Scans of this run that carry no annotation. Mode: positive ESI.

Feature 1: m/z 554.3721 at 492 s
554.3713 999
551.6365 44

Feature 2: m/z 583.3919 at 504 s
583.3928 999
581.3672 43

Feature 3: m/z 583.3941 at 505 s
583.3926 999
583.8941 622
583.2991 36

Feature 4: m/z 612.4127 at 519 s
612.4164 999

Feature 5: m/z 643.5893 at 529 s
641.4330 999
641.9371 526
171.0135 207
153.0031 192
121.0141 162
137.0069 161
391.3060 135
643.5876 117
392.3076 87
373.2961 61
155.0175 53
393.3087 51

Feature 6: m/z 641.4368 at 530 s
641.4323 999
171.0131 134
121.0147 128
137.0099 111
155.0208 75
391.3009 69
154.0045 63
283.2705 55

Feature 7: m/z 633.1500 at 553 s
633.1500 999
357.0691 104
356.0692 55
358.0712 54
361.0314 48
301.0630 44
225.0619 38
355.0711 37
285.0131 32
281.0504 27
360.0320 25
284.8160 23
359.0687 23
585.5483 22
223.0653 21

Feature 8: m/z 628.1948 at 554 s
355.0703 999
223.0629 592
285.0096 435
356.0695 388
299.0617 331
225.0454 249
357.0710 221
281.0502 196
371.1020 181
359.0277 161
267.0005 151
341.0174 137
300.0624 126
207.0335 123
224.0637 112
286.0108 111
429.0897 104
268.0025 78
360.0264 75
301.0629 71
373.0886 69
149.0447 67
372.1019 65
167.0537 58
283.0507 52
137.0102 51
226.0442 48
303.0312 48
227.0445 47
358.0641 47
287.0138 41
626.0417 39
150.0473 37
324.9863 37
153.0023 37
73.0476 36

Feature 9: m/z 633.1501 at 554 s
633.1483 999
355.0695 72
357.0707 68
287.0045 51
266.9986 41
356.0724 39
285.0106 38
300.0642 33
225.0594 30
342.0190 23
299.0545 22
223.0684 22
227.0421 20
281.0498 20
362.0228 19
371.1008 19
283.0532 19
358.0789 19
343.0160 18
224.0635 17
301.0623 17
373.1012 16
297.0765 15

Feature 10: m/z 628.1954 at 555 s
355.0706 999
299.0611 444
223.0636 408
356.0686 356
359.0286 271
285.0098 265
281.0513 236
266.9988 205
225.0451 178
371.0991 160
372.1056 154
357.0671 151
341.0192 139
224.0616 137
300.0618 110
358.0674 96
286.0098 78
360.0229 73
138.0102 72
171.0125 69
429.0843 69
207.0338 68
137.0078 66
297.0819 66
430.0833 62
373.0841 55
625.0408 55
121.0139 53
287.0116 51
167.0566 48
303.0241 48
361.0202 47
73.0484 44
392.3195 44

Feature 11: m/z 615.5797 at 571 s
615.5805 999
284.8134 52

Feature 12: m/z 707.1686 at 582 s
707.1671 999
357.0670 47
356.0712 47
355.0684 45
343.0163 31
361.0286 29
299.0615 28
223.0651 25
373.0982 25
301.0605 20
287.0083 19
358.0685 19
225.0599 18
359.0299 17
266.9988 17
283.0580 15
300.0672 15
432.0894 15
285.0085 12
360.0423 12
149.0427 11
224.0637 11
431.0814 10
226.0433 9
227.0394 9
341.0201 9
371.0954 8
73.0475 8
267.9998 8
269.9966 8
374.0923 8
286.0023 8
359.0694 8

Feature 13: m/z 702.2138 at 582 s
355.0705 999
356.0699 431
223.0645 375
359.0279 327
357.0650 250
371.0988 248
341.0180 245
285.0084 224
429.0873 221
299.0622 186
281.0489 166
167.0560 118
225.0464 114
224.0650 106
360.0301 102
300.0631 102
430.0857 101
149.0457 98
266.9994 90
297.0834 87
286.0088 85
372.1042 83
373.0930 82
361.0256 71
445.1225 70
301.0614 69
73.0463 68
342.0192 56
207.0338 53
358.0694 47
147.0664 46
431.0852 42
226.0431 37
239.0977 35
415.0434 35

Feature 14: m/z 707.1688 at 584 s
707.1669 999
299.0626 52
357.0715 46
223.0636 41
361.0333 39
224.0678 30
355.0686 30
283.0450 29
359.0345 24
285.0148 24
356.0711 21
430.0891 21
358.0671 18
225.0541 18
302.0639 18
343.0168 16
373.1034 15
190.9031 14

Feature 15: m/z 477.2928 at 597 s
253.0422 999
309.1047 514
365.1667 496
310.1042 133
271.0537 112
254.0457 110
366.1747 74
251.0405 74
121.0136 70
147.1186 62
307.1135 58
171.0123 55
91.0537 52
327.1169 50
461.2651 47
178.0204 41

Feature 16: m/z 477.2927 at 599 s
253.0424 999
309.1049 525
365.1656 299
147.1160 158
254.0444 124
177.0130 87
366.1723 75
310.1087 70
461.2616 65
307.1091 55
171.0135 53
363.1788 52
271.0532 50
153.0045 46
327.1161 40
91.0542 37

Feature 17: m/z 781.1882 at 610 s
781.1874 999
357.0679 129
355.0718 120
356.0709 107
299.0633 100
285.0109 55
359.0273 52
300.0620 50
360.0298 48
301.0627 47
361.0266 39
358.0677 38
223.0641 36
373.0967 36
281.0507 34
283.0511 33
371.1024 32
225.0424 29
431.0866 29
341.0187 25
372.1041 24
224.0628 24
286.0086 23
430.0866 22
287.0089 22
73.0481 21
343.0218 21
429.0908 20
149.0484 19
374.1011 19
267.9972 17
342.0168 16
503.1071 14
433.0866 12
344.0175 11
363.0216 11

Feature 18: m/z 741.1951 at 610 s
299.0612 999
359.0295 608
281.0500 556
415.0373 458
341.0183 375
149.0458 374
300.0615 317
239.0963 316
167.0557 294
355.0681 290
221.0853 248
225.0420 246
301.0606 215
147.0654 208
360.0294 202
326.9628 190
282.0523 179
416.0402 162
344.9805 158
285.0114 131
429.0891 121
266.9999 111
417.0358 107
342.0175 102
361.0261 100
430.0900 91
207.0341 89
356.0688 83
150.0472 83
433.2941 68
503.1067 66
240.0954 62
431.0832 60
73.0476 56
343.0081 56
346.9737 56

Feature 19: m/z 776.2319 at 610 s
355.0704 999
356.0695 386
359.0303 372
223.0647 332
429.0897 309
371.1017 300
299.0615 299
357.0695 231
341.0197 155
285.0086 147
372.0988 147
281.0519 141
300.0638 121
225.0450 115
267.0019 108
430.0891 107
360.0289 90
73.0479 88
297.0854 86
149.0439 84
282.0546 69
373.0913 67
342.0201 57
445.1189 54
446.1197 54
361.0269 50
358.0686 42
503.1051 41
224.0640 40
287.0082 40
415.0343 36
167.0549 36
267.9999 35
286.0130 35
431.0866 35
283.0511 33

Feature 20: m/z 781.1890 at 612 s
781.1858 999
357.0675 230
356.0697 207
299.0629 129
355.0703 127
281.0517 89
301.0601 77
223.0644 72
285.0083 67
371.0988 67
341.0224 62
359.0256 61
373.0999 59
430.0869 57
286.0112 48
358.0738 46
361.0310 45
225.0390 39
343.0202 37
372.1037 37
300.0601 32
287.0115 29
267.0050 29
415.0398 28
431.0906 28
224.0675 27
73.0480 27

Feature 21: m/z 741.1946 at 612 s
299.0616 999
281.0510 507
149.0454 504
359.0316 337
355.0704 252
239.0936 250
167.0540 226
341.0177 202
301.0614 198
433.2957 195
225.0420 173
360.0274 167
415.0390 166
73.0465 162
344.9751 159
147.0656 157
429.0829 151
221.0830 143
361.0296 140
345.9777 135
285.0088 126
282.0488 113
300.0582 101
342.0130 99
356.0753 98
416.0330 97
307.2134 91
346.9789 87
430.0918 85
223.0611 73
495.2869 66
503.1068 62
431.0902 61
207.0312 60
343.0103 60
214.9856 59

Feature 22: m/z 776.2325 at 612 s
355.0706 999
359.0271 397
299.0619 391
371.0970 265
356.0703 263
281.0527 238
223.0644 228
357.0692 197
429.0904 193
341.0183 173
267.0010 158
285.0055 146
372.1017 121
225.0440 108
431.0891 105
360.0328 91
73.0454 88
297.0795 85
373.1013 85
342.0151 85
361.0234 84
430.0915 84
415.0399 76
445.1256 72
282.0564 58
284.8195 52
208.0385 50

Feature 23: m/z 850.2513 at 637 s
355.0705 999
371.1008 378
356.0714 314
359.0286 275
299.0614 263
429.0884 206
285.0104 192
281.0516 183
357.0686 182
223.0640 173
372.1010 129
341.0198 122
373.0958 119
430.0901 107
360.0315 102
300.0609 83
267.0034 80
239.0966 79
297.0838 76
445.1205 74
361.0261 70
431.0832 61
225.0411 58
358.0720 46
282.0520 45
415.0335 45
167.0557 45
301.0618 43
446.1184 43
73.0463 42
149.0454 40
286.0078 40
221.0838 39
342.0167 38
224.0657 38

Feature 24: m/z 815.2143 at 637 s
355.0697 999
299.0607 408
281.0493 326
239.0939 319
356.0698 314
359.0276 243
221.0839 241
357.0704 216
300.0642 198
149.0450 187
415.0365 177
285.0117 150
225.0428 145
222.0843 112
147.0654 99
167.0561 92
266.9974 85
416.0364 82
429.0880 73
282.0490 70
301.0598 65
341.0143 65
419.0031 61
344.9788 59
430.0883 57
361.0240 49
240.0955 48
360.0308 48
400.9846 45
287.0094 43
91.0573 43
326.9642 42
241.0960 40
283.0360 40
207.0352 36
208.0341 34

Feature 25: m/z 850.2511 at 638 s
355.0691 999
371.0997 351
299.0606 333
359.0280 296
356.0687 295
223.0633 278
429.0871 278
281.0527 223
357.0664 204
285.0095 171
341.0188 136
445.1209 131
225.0405 113
431.0843 112
73.0471 108
360.0252 95
342.0166 91
430.0921 90
239.0962 90
149.0437 76
373.0984 67
300.0599 66
167.0567 66
415.0349 65
372.0940 62
358.0727 58
297.0790 54
267.0002 53
267.9988 51
301.0574 47
283.0446 47
361.0255 46
446.1157 38
282.0585 36
374.0840 36
343.0221 34

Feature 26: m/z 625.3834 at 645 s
622.0287 999
623.0316 273
540.0067 142
477.9903 54
558.0179 42
393.9725 36
475.9924 34
455.9887 33

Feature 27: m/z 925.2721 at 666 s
355.0703 999
371.1006 456
922.0095 413
356.0717 358
359.0278 301
429.0898 300
299.0622 260
223.0644 200
357.0685 181
341.0201 142
372.1016 135
285.0087 129
281.0518 124
923.0117 119
445.1200 117
430.0902 112
431.0866 91
297.0817 90
360.0303 87
373.0934 86
300.0599 84
266.9986 77
358.0653 52
446.1226 50
301.0614 46
147.0668 45
149.0443 44
225.0447 44
225.0600 42
361.0252 42
374.1011 41
239.0964 41
415.0378 40
343.0070 36
221.0828 33
447.1238 32

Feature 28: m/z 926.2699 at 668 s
355.0709 999
371.1023 376
923.0219 376
359.0298 343
429.0881 341
299.0614 325
223.0667 252
341.0186 222
281.0504 209
372.1042 199
357.0675 187
356.0687 178
300.0640 158
924.0133 133
373.1009 130
430.0916 130
445.1228 130
285.0088 122
431.0892 113
342.0149 108
149.0458 94
415.0350 86
297.0826 83
301.0588 79
225.0493 68
922.0161 67
286.0104 66
267.0002 65
167.0553 61
432.0862 52
361.0245 45
358.0669 44
360.0232 43

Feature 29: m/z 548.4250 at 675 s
115.9613 999
545.5079 676
117.9598 568
494.0071 487
298.3527 409
223.0934 396
229.0018 357
546.5042 340

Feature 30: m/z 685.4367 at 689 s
685.4363 999
115.9641 6

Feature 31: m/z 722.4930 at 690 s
685.4349 999
686.4371 334
607.3921 327
495.2656 313
551.3300 273
663.4497 249
608.3918 127
496.2691 125
552.3307 120
664.4594 87
439.2065 71
440.2026 33
609.3906 31

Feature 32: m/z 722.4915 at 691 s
685.4349 999
686.4398 298
607.3899 272
551.3270 248
495.2679 238
663.4521 196
608.3918 113
552.3293 78
664.4604 65
496.2694 62
439.2070 55
553.3293 33
665.4540 33

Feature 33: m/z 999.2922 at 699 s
355.0703 999
371.1037 581
356.0712 426
299.0606 421
429.0880 257
445.1201 241
223.0624 199
359.0322 199
357.0700 196
373.0967 173
372.1012 158
360.0282 153
341.0166 152
446.1174 150
281.0504 139
285.0076 131
282.0499 96
430.0927 90
431.0836 83
266.9984 81
342.0197 79
297.0840 78
301.0552 65
149.0453 64
503.1039 63
361.0347 55
358.0689 47
415.0334 47
419.0000 47
448.1329 45

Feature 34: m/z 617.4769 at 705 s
559.5169 999
540.0087 534
560.5239 408
477.9897 367
558.0175 217
615.5803 159
455.9893 154
475.9901 148
393.9732 114
413.9755 107
561.5228 103
415.9750 79
331.9517 77
353.9550 58
269.9358 49
351.9607 41
190.9027 39
311.9447 39
287.9447 38
478.9676 36
291.9379 36
254.9320 35
274.9331 34
541.0035 31

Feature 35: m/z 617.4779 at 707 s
559.5187 999
540.0059 983
558.0187 406
477.9924 290
475.9964 261
615.5807 250
560.5212 221
393.9709 210
455.9874 191
413.9770 174
351.9604 171
331.9578 128
289.9445 120
415.9730 115
561.5214 90
353.9609 70
269.9394 67
274.9321 66
541.0098 64
292.9221 58
349.9622 58
291.9373 57
373.9699 53
457.9826 50
478.9720 41
290.9368 40
416.9788 35
227.9247 34
311.0074 33

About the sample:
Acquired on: maXis
Run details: run type: blank; method: C18 positive ESI maXis
Title: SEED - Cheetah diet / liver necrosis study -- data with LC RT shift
